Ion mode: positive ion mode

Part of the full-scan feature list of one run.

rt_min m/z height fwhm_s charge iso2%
0.92 177.068 4.7e1 3 - -
0.93 1209.344 8.3e1 3 - -
0.93 332.134 8.1e1 3 - -
0.93 115.041 5.2e1 4 - -
0.94 432.184 1.1e2 3 - -
0.95 1578.948 8.3e1 3 - -
0.95 120.064 2.4e1 4 - -
0.96 247.049 9.3e1 3 - -
0.96 264.028 7.9e1 8 - -
0.96 265.022 7.2e1 5 - -
0.96 175.123 4.0e1 4 - -
0.97 860.133 5.5e1 5 - -
0.99 169.015 4.6e1 3 - -
0.99 995.065 3.0e1 4 - -
0.99 116.036 1.3e1 4 - -
1.00 165.059 5.7e1 5 - -
1.02 489.202 5.2e1 4 - -
1.02 518.012 3.5e1 4 - -
1.02 724.213 7.1e1 3 - -
1.03 123.049 4.0e1 7 - -
1.03 531.038 1.7e1 3 - -
1.05 738.160 6.1e1 9 - -
1.05 739.162 4.9e1 8 - -
1.05 805.196 4.4e1 4 - -
1.06 432.167 3.2e1 4 - -
1.07 305.992 1.1e1 4 - -
1.07 130.052 1.2e2 11 - -
1.07 106.053 1.7e1 3 - -
1.08 279.047 3.3e1 5 - -
1.11 175.125 3.0e1 3 - -
1.12 116.050 1.2e1 6 - -
1.12 247.046 5.4e1 6 - -
1.12 106.044 1.4e1 6 - -
1.13 396.036 5.6e1 7 - -
1.13 157.023 3.8e1 3 - -
1.14 184.065 9.6e0 5 - -
1.15 141.964 1.6e1 6 - -
1.18 275.998 5.1e1 7 - -
1.18 261.046 3.5e1 5 - -
1.18 123.049 3.6e1 2 - -
1.18 836.118 1.1e1 5 - -
1.20 230.993 2.8e1 4 - -
1.20 451.035 7.1e0 6 - -
1.21 247.050 5.3e1 7 - -
1.21 113.969 1.5e1 3 - -
1.22 543.131 4.8e1 5 - -
1.22 102.054 1.8e1 6 - -
1.22 161.046 1.1e1 6 - -
1.22 130.973 8.1e0 3 - -
1.23 276.120 8.2e1 5 - -
1.23 363.000 4.5e1 5 - -
1.23 397.044 2.4e1 4 - -
1.23 131.030 8.1e0 4 - -
1.24 325.049 6.2e1 4 - -
1.25 141.965 2.2e1 9 - -
1.26 139.014 2.6e1 4 - -
1.26 149.060 1.8e1 4 - -
1.27 476.159 2.6e1 4 - -
1.27 163.106 1.4e1 4 - -
1.29 130.051 6.6e1 6 1 -
1.29 127.043 5.2e1 6 - -
1.29 396.037 5.6e1 4 - -
1.29 174.085 3.2e1 4 - -
1.29 264.001 1.1e1 4 - -
1.30 138.056 1.6e1 5 - -
1.31 276.137 9.3e0 6 - -
1.32 460.206 7.4e1 3 - -
1.32 503.206 4.7e1 3 - -
1.32 161.046 1.3e1 8 - -
1.32 545.130 1.2e1 5 - -
1.32 128.041 8.3e0 4 - -
1.32 106.045 7.1e0 3 - -
1.33 136.066 9.6e1 3 - -
1.33 115.042 4.1e1 6 - -
1.33 380.010 9.1e0 3 - -
1.34 130.055 6.5e1 8 - -
1.34 203.052 1.5e1 3 - -
1.34 201.953 7.1e0 10 - -
1.34 175.119 1.4e1 3 - -
1.35 426.025 1.2e1 5 - -
1.36 130.971 1.5e1 3 - -
1.39 382.085 7.1e1 5 - -
1.39 157.022 4.0e1 7 - -
1.40 102.059 1.1e1 4 - -
1.40 101.040 8.3e0 6 - -
1.40 133.034 9.9e1 6 - -
1.40 123.051 4.9e1 8 - -
1.40 147.083 2.8e1 6 - -
1.40 544.123 1.5e1 5 - -
1.41 104.057 4.7e1 5 - -
1.41 106.051 9.1e0 4 - -
1.43 127.039 3.5e1 7 - -
1.43 137.039 7.1e0 3 - -
1.43 587.116 4.1e0 4 - -
1.44 600.077 9.9e0 4 - -
1.45 189.044 2.9e1 3 - -
1.45 157.015 4.2e1 5 - -
1.47 461.984 2.7e1 5 - -
1.47 427.041 2.1e1 4 - -
1.47 137.053 1.1e1 5 - -
